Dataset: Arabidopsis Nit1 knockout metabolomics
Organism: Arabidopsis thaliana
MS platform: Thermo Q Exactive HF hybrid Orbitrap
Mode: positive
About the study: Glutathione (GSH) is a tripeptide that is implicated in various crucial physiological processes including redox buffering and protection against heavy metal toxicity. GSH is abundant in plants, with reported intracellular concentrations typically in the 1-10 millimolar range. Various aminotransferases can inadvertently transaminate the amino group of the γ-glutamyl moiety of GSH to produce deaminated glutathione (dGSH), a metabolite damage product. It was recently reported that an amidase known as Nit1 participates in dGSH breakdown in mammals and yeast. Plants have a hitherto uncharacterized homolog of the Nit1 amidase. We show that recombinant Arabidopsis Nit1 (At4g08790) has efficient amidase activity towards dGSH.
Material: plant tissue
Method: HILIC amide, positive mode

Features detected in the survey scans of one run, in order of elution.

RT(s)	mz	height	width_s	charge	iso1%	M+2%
520	186.0166	1.1e6	3	-	-	-
520	192.0245	7.5e5	4	-	-	-
520	352.1176	5.3e5	2	-	-	-
521	172.1446	1.1e6	3	-	-	-
521	279.1013	5.3e5	3	-	-	-
521	195.0979	1.1e6	4	-	-	-
521	130.0976	7.2e5	3	-	-	-
521	290.0805	6.4e5	2	-	-	-
522	177.1002	3.2e6	3	-	-	-
522	116.0707	2.8e6	3	-	-	-
522	70.0652	1.8e6	3	-	-	-
522	115.0867	1.7e6	3	-	-	-
522	114.0551	1.3e6	3	-	-	-
522	133.0972	1.1e6	3	-	-	-
522	160.0740	8.7e5	3	-	-	-
522	158.0928	6.5e5	3	-	-	-
522	177.0871	6.1e5	4	-	-	-
522	220.0672	5.4e5	3	-	-	-
522	130.1591	5.1e5	22	-	-	-
522	173.2834	4.3e5	2	-	-	-
522	118.0652	1.9e6	9	1	13	-
522	141.0659	4.3e5	2	-	-	-
523	224.1131	6.3e5	3	-	-	-
523	77.0389	6.0e5	5	-	-	-
523	102.0551	3.9e6	5	-	-	-
523	203.0528	1.2e6	2	-	-	-
523	441.1552	9.8e5	3	-	-	-
523	288.2034	5.2e5	2	-	-	-
524	453.1474	5.4e5	2	-	-	-
524	74.0965	3.2e6	5	-	-	-
524	176.1222	5.2e5	6	-	-	-
524	164.0918	4.4e5	3	-	-	-
525	238.0453	2.4e6	3	1	6	-
525	171.1493	1.1e6	4	1	13	-
525	280.0850	6.4e5	5	-	-	-
525	431.1192	4.6e5	2	-	-	-
525	214.1019	7.5e5	8	-	-	-
525	254.0191	6.7e5	3	-	-	-
525	118.0863	3.0e6	4	-	-	-
525	164.0741	5.3e5	7	-	-	-
526	170.0926	3.8e6	4	1	7	-
526	217.1548	3.2e6	2	1	12	-
526	302.0276	4.5e5	4	-	-	-
526	333.1770	4.3e5	3	-	-	-
526	286.0536	1.4e6	4	1	13	-
526	221.1134	1.1e6	2	-	-	-
526	259.1476	4.6e5	7	-	-	-
527	309.1296	2.9e6	3	1	11	-
527	365.1058	2.7e6	3	1	16	-
527	84.0445	2.3e6	3	-	-	-
527	118.0652	1.8e6	8	-	-	-
527	381.0798	1.1e6	3	1	14	-
527	246.0611	7.8e5	5	-	-	-
527	172.0718	5.3e5	2	-	-	-
527	309.0585	4.2e5	2	-	-	-
527	321.1295	2.8e6	2	1	14	-
527	293.0846	1.6e6	2	-	-	-
527	331.1115	7.5e5	2	-	-	-
527	291.0689	5.0e5	2	-	-	-
527	233.1862	4.8e5	6	-	-	-
528	360.1503	1.5e6	7	-	-	-
528	286.1137	4.2e5	2	-	-	-
529	189.1732	6.5e5	2	-	-	-
529	130.7174	1.6e6	2	-	-	-
529	132.9824	1.1e6	4	-	-	-
529	248.2084	1.1e6	3	-	-	-
529	92.0370	6.0e5	3	-	-	-
530	60.0559	2.3e6	3	-	-	-
530	97.0762	1.7e6	3	-	-	-
530	131.5424	1.6e6	2	-	-	-
530	153.1113	1.6e6	3	-	-	-
530	129.3150	7.6e5	3	1	17	-
530	261.2513	3.6e6	3	1	13	-
530	359.2286	1.0e6	3	-	-	-
530	115.0996	7.0e5	3	-	-	-
530	129.3133	1.1e6	4	1	12	-
530	131.5444	6.0e5	3	-	-	-
531	66.0684	5.1e5	4	-	-	-
532	187.1443	2.4e6	3	1	9	-
532	214.0804	5.7e5	2	-	-	-
533	116.0707	9.9e5	12	-	-	-
533	77.0389	5.5e5	6	-	-	-
534	118.0652	1.9e6	5	-	-	-
534	172.0718	1.0e6	3	1	8	-
534	161.1398	4.0e6	3	1	7	-
534	74.0965	3.2e6	6	-	-	-
534	118.0864	3.1e6	5	-	-	-
534	348.0707	2.1e6	4	1	10	-
534	365.1058	1.1e6	5	1	16	-
534	367.1216	1.1e6	2	1	13	-
534	102.1278	1.1e6	5	-	-	-
534	233.1862	6.0e5	15	-	-	-
535	482.1080	5.6e5	3	-	-	-
535	214.1006	6.2e5	10	-	-	-
535	301.1146	5.5e5	3	1	15	-
536	219.1705	2.1e6	3	1	10	-
537	170.0926	1.4e6	10	1	9	-
537	637.1572	1.0e6	4	-	-	-
537	193.1317	7.5e5	4	2	18	-
537	289.2238	6.2e5	4	-	-	-
537	157.1337	6.0e5	3	-	-	-
537	156.1496	4.7e5	4	-	-	-
537	218.1136	4.1e5	3	-	-	-
537	615.1753	2.9e6	3	1	24	10
537	114.1027	2.0e6	4	-	-	-
537	77.0210	1.3e6	3	-	-	-
537	258.1104	1.0e6	5	1	10	-
537	179.0486	7.1e5	3	-	-	-
538	77.0224	8.1e5	3	-	-	-
538	118.0654	1.7e6	4	-	-	-
539	346.0473	2.6e6	5	1	11	9
540	74.0965	2.8e6	3	-	-	-
540	231.0982	4.9e5	4	-	-	-
540	118.0652	1.9e6	4	-	-	-
540	188.1282	4.5e5	26	-	-	-
541	118.0863	3.1e6	6	-	-	-
541	206.1521	1.9e6	5	2	20	-
541	188.1507	1.2e6	2	-	-	-
541	325.0436	7.1e5	5	-	-	-
541	92.0370	4.2e5	4	-	-	-
541	170.1176	6.4e5	27	-	-	-
542	266.0750	4.0e6	3	1	9	-
542	282.0489	1.2e6	3	1	11	-
542	259.1477	5.4e5	26	1	8	-
543	118.0652	1.8e6	10	-	-	-
544	369.2500	2.4e6	3	1	18	-
544	188.1394	1.0e6	4	-	-	-
544	233.6550	8.6e5	3	2	19	-
544	296.1610	5.5e5	3	-	-	-
545	88.0394	8.6e5	1	-	-	-
545	116.0342	5.7e5	1	-	-	-
545	172.1207	1.4e6	3	2	19	-
546	343.2343	9.8e5	3	1	18	-
546	163.0714	6.7e5	3	-	-	-
546	309.1294	3.6e6	11	1	13	-
546	118.0863	3.2e6	4	-	-	-
546	261.0586	2.7e6	4	1	8	-
546	84.0445	1.9e6	17	-	-	-
546	219.1454	1.9e6	2	-	-	-
546	304.1506	1.9e6	4	1	11	-
546	170.0577	1.8e6	3	-	-	-
546	133.0609	1.8e6	4	-	-	-
546	91.0582	1.7e6	3	-	-	-
546	177.0870	1.4e6	3	-	-	-
546	178.0087	1.3e6	5	-	-	-
546	116.0707	1.2e6	12	1	4	-
546	203.1140	1.2e6	2	-	-	-
546	159.0457	1.1e6	3	-	-	-
546	295.1139	1.1e6	4	-	-	-
546	285.0696	9.2e5	5	-	-	-
546	205.0822	8.1e5	2	-	-	-
546	277.0323	7.6e5	4	-	-	-
546	176.1031	6.8e5	3	-	-	-
546	219.0477	6.2e5	6	-	-	-
546	70.0289	4.8e5	4	-	-	-
546	372.1137	4.7e5	3	-	-	-
546	669.1853	4.6e5	2	1	16	-
546	204.1710	4.5e5	3	-	-	-
546	172.0006	4.4e5	3	-	-	-
546	246.1816	4.3e5	3	-	-	-
546	190.1319	4.3e5	2	-	-	-
547	74.0237	2.8e6	4	1	7	-
547	102.0551	1.5e6	6	-	-	-
547	263.0877	1.2e6	4	-	-	-
547	136.0574	1.1e6	4	-	-	-
547	119.0532	1.0e6	3	-	-	-
547	208.1003	4.8e5	2	-	-	-
547	173.1398	4.5e5	3	-	-	-
547	366.0972	4.5e5	2	-	-	-
547	270.1008	3.5e6	2	1	10	-
547	118.0863	3.1e6	3	-	-	-
547	130.0864	2.5e6	3	1	9	-
547	276.1193	2.2e6	2	1	10	-
547	381.0798	5.6e5	3	-	-	-
548	252.1079	3.4e6	3	1	12	-
548	274.0900	2.8e6	2	1	9	-
548	365.1058	1.1e6	4	-	-	-
548	106.0500	1.0e6	13	-	-	-
548	290.0639	6.2e5	2	-	-	-
548	144.9822	4.6e5	37	-	-	-
548	74.0965	3.2e6	11	1	6	-
548	190.1574	2.2e6	3	-	-	-
548	186.0219	4.2e5	2	-	-	-
549	130.0864	4.0e6	2	1	5	-
549	316.0522	1.5e6	3	-	-	-
549	84.0808	1.3e6	3	-	-	-
549	192.3802	4.2e5	3	-	-	-
549	331.1114	7.9e5	2	-	-	-
549	216.0948	7.6e5	31	-	-	-
549	238.0380	7.2e5	3	-	-	-
549	77.0389	6.4e5	12	-	-	-
550	244.1659	6.2e5	3	-	-	-
550	274.1876	6.0e5	3	-	-	-
550	205.1551	4.5e5	3	-	-	-
551	189.1701	2.3e6	5	1	8	-
551	123.5943	1.7e6	2	-	-	-
551	77.0389	6.9e5	10	-	-	-
551	219.1455	5.3e5	3	-	-	-
551	214.1056	4.3e5	6	-	-	-
551	434.1872	3.0e6	2	1	16	-
551	455.1166	2.5e6	3	1	16	8
551	102.0551	2.3e6	2	-	-	-
551	550.1983	2.1e6	2	1	22	8
551	462.2185	1.3e6	2	1	20	-
551	102.1278	1.0e6	36	-	-	-
551	417.1609	9.1e5	2	-	-	-
551	255.1076	6.4e5	2	-	-	-
551	184.0278	4.6e5	2	-	-	-
552	174.0763	2.0e6	3	1	5	-
552	360.0704	1.0e6	4	1	17	44
552	128.0707	5.8e5	23	-	-	-
552	256.0852	1.1e6	3	-	-	-
553	189.1349	2.4e6	3	1	7	-
554	310.1135	6.4e5	6	-	-	-
554	118.0652	1.9e6	5	-	-	-
554	497.1481	6.2e5	2	-	-	-
555	72.0809	1.7e6	4	-	-	-
555	304.0324	8.0e5	8	-	-	-
555	275.2081	5.2e5	4	-	-	-
555	275.1353	2.4e6	3	1	8	-
556	184.0638	8.2e5	12	-	-	-
556	118.0863	3.3e6	9	-	-	-
556	161.1285	2.9e6	2	-	-	-
556	206.0555	2.2e6	8	1	8	-
556	431.2615	1.5e6	2	1	21	-
556	222.0293	5.1e5	11	-	-	-
557	157.0744	7.3e5	4	-	-	-
557	144.1021	4.4e5	2	-	-	-
557	178.0589	8.9e5	4	-	-	-
558	84.0445	1.6e6	19	-	-	-
558	189.1708	4.6e5	2	-	-	-
558	118.0652	1.9e6	5	-	-	-
558	347.1403	1.5e6	3	1	13	-
558	165.0737	1.0e6	4	-	-	-
558	74.0601	1.0e6	8	-	-	-
558	79.0213	6.0e5	75	-	-	-
558	389.1216	4.6e5	9	-	-	-
559	214.0742	4.3e5	3	-	-	-
560	74.0966	2.7e6	3	-	-	-
561	388.1818	3.2e6	2	1	13	-
561	343.1238	2.6e6	2	1	15	-
561	476.1615	1.2e6	3	1	18	-
561	381.0797	1.2e6	3	-	-	-
561	214.0776	9.0e5	21	-	-	-
561	217.0888	8.2e5	7	-	-	-
561	707.2226	5.9e5	2	1	23	-
561	159.0305	4.5e5	6	-	-	-
562	548.1721	9.5e5	3	1	21	-
562	181.0709	5.3e5	3	-	-	-
563	118.0864	3.3e6	7	-	-	-
563	118.0652	2.0e6	5	-	-	-
564	146.1653	4.0e6	2	-	-	-
564	176.1162	3.0e6	3	-	-	-
564	116.0707	1.2e6	2	-	-	-
564	130.0976	6.9e5	4	-	-	-
564	158.0925	5.6e5	2	-	-	-
565	349.2310	2.2e6	2	1	12	41
565	197.1012	9.7e5	4	-	-	-
565	205.1299	6.7e5	3	-	-	-
566	74.0965	2.7e6	4	1	6	-
567	522.2033	1.3e6	2	1	21	-
567	527.1587	2.0e6	3	1	18	-
567	184.0699	1.7e6	3	-	-	-
568	115.0867	1.1e6	2	-	-	-
568	109.0285	9.6e5	3	1	4	-
568	243.0267	5.8e5	2	-	-	-
568	283.0193	5.6e5	3	-	-	-
568	84.0808	4.5e5	1	-	-	-
569	779.9361	8.9e5	3	-	-	-
569	780.2698	4.7e5	2	-	-	-
569	84.0809	1.4e6	2	-	-	-
569	129.1023	7.5e5	4	-	-	-
569	169.0947	6.9e5	3	-	-	-
569	330.1791	6.3e5	2	-	-	-
569	98.0602	4.9e5	16	-	-	-
570	244.0931	2.4e6	2	1	9	-
571	118.0863	3.7e6	9	-	-	-
571	411.2719	3.5e6	2	1	23	-
571	293.2340	6.1e5	3	1	14	-
571	115.0867	1.9e6	3	-	-	-
571	214.1015	7.3e5	14	-	-	-
571	296.0299	5.1e5	3	-	-	-
572	70.0653	4.9e5	4	-	-	-
573	203.1029	1.4e6	3	1	12	-
574	301.2238	1.3e6	5	-	-	-
574	106.0500	7.2e5	3	-	-	-
574	216.2073	4.6e5	8	-	-	-
575	264.1921	6.9e5	3	-	-	-
575	130.0500	3.2e6	12	-	-	-
575	260.0533	1.0e6	2	1	10	-
575	204.1345	8.5e5	2	1	13	-
576	74.0965	3.0e6	9	-	-	-
576	84.0445	1.3e6	3	-	-	-
576	293.1822	1.1e6	4	1	10	-
576	191.1215	4.7e5	18	-	-	-
576	145.0973	4.4e5	3	-	-	-
577	276.1670	5.5e5	3	-	-	-
578	118.0864	3.7e6	8	1	7	-
578	72.0809	8.0e5	8	-	-	-
579	365.1059	1.4e6	3	1	13	-
579	262.1036	1.1e6	2	-	-	-
579	304.1870	1.1e6	2	1	12	-
579	360.1504	7.6e5	3	-	-	-
579	250.0938	6.3e5	2	-	-	-
579	106.0500	5.5e5	16	-	-	-
579	136.0619	5.5e5	3	-	-	-
579	99.7841	4.9e5	2	-	-	-
579	298.0971	4.7e5	3	-	-	-
579	786.1652	4.7e5	2	-	-	-
579	129.1387	4.4e5	14	-	-	-
580	214.1017	7.9e5	12	-	-	-
581	211.0645	6.3e5	3	2	18	-
581	74.0601	6.4e5	18	-	-	-
582	77.0389	7.4e5	16	-	-	-
582	184.9858	6.3e5	12	-	-	-
583	204.1343	4.2e5	3	-	-	-
583	276.1556	4.2e5	5	-	-	-
584	379.0850	1.9e6	5	1	12	-
585	118.0863	3.4e6	6	-	-	-
585	374.1296	2.8e6	6	-	-	-
585	84.0445	1.3e6	11	-	-	-
585	337.1721	7.8e5	5	1	15	-
586	277.1397	9.9e5	3	1	12	-
586	524.0984	7.1e5	2	1	24	-
586	283.0192	4.7e5	5	-	-	-
587	214.0803	9.1e5	6	-	-	-
587	259.1477	7.4e5	26	1	14	-
587	127.0390	5.7e5	3	-	-	-
587	402.1609	4.3e5	6	-	-	-
587	298.1876	3.0e6	3	1	13	-
587	332.5620	7.1e5	3	2	24	-
588	130.0500	3.8e6	9	-	-	-
588	147.0765	2.0e6	5	-	-	-
588	102.0551	1.3e6	10	-	-	-
588	164.0740	1.2e6	9	-	-	-
588	123.0554	1.1e6	5	1	9	-
588	225.0161	8.8e5	4	1	9	-
588	261.0373	6.8e5	5	-	-	-
588	243.0267	6.5e5	4	-	-	-
588	278.0638	5.7e5	4	-	-	-
588	308.0913	5.6e5	5	-	-	-
589	380.1319	1.9e6	2	1	12	-
589	84.0445	1.4e6	14	-	-	-
589	98.9842	7.7e5	4	-	-	-
589	691.1232	7.7e5	2	-	-	-
589	373.0304	4.2e5	2	-	-	-
589	118.0863	3.4e6	4	-	-	-
589	357.0559	2.3e6	2	1	9	-
589	147.0765	2.1e6	1	-	-	-
589	177.0871	8.4e5	4	-	-	-
589	207.0977	7.2e5	1	-	-	-
589	233.1862	6.1e5	20	1	14	-
589	669.1410	4.7e5	2	-	-	-
590	131.1292	6.7e5	5	-	-	-
591	324.2131	8.9e5	3	1	12	-
591	111.0122	3.9e6	3	-	-	-
591	91.5424	3.9e6	6	-	-	-
591	82.0138	3.3e6	2	-	-	-
591	129.1386	2.8e6	3	-	-	-
591	62.0240	1.1e6	4	-	-	-
591	160.1809	9.8e5	3	-	-	-
591	110.0041	8.8e5	3	-	-	-
591	110.0132	8.6e5	6	-	-	-
591	130.0233	8.1e5	5	-	-	-
591	231.2182	6.7e5	6	-	-	-
591	243.2182	6.0e5	2	-	-	-
591	315.9547	5.6e5	5	-	-	-
591	148.0274	5.4e5	7	-	-	-
591	183.9638	5.2e5	7	-	-	-
591	383.9297	5.2e5	4	-	-	-
591	147.1624	4.2e5	2	-	-	-
591	424.9562	3.9e6	3	-	-	-
591	95.0439	3.5e6	6	-	-	-
591	338.9707	3.2e6	5	-	-	-
591	339.9668	3.0e6	5	1	31	12
591	379.9974	2.6e6	3	-	-	-
591	286.9586	2.4e6	5	-	-	-
591	155.0301	2.2e6	8	-	-	-
591	380.9932	2.2e6	4	1	31	8
591	73.5318	2.2e6	2	-	-	-
591	170.0462	2.0e6	7	1	16	9
591	268.9481	1.7e6	4	-	-	-
591	203.2232	1.5e6	11	-	-	-
591	269.0108	1.4e6	6	-	-	-
591	410.9236	1.4e6	4	-	-	-
591	401.9402	1.1e6	4	-	-	-
591	537.9358	1.0e6	2	-	-	-
591	402.9366	9.5e5	5	-	-	-
591	584.8930	9.1e5	3	1	50	38
591	328.9864	8.7e5	3	-	-	-
591	288.9560	8.3e5	5	-	-	-
591	66.2525	7.9e5	5	-	-	-
591	451.9498	7.8e5	3	-	-	-
591	382.9284	7.6e5	4	-	-	-
591	539.9343	7.2e5	4	1	56	21
591	497.9098	6.6e5	4	-	-	-
591	270.9455	6.5e5	5	1	28	17
591	269.9489	6.4e5	5	-	-	-
591	84.0114	6.0e5	5	-	-	-
591	184.9605	6.0e5	4	-	-	-
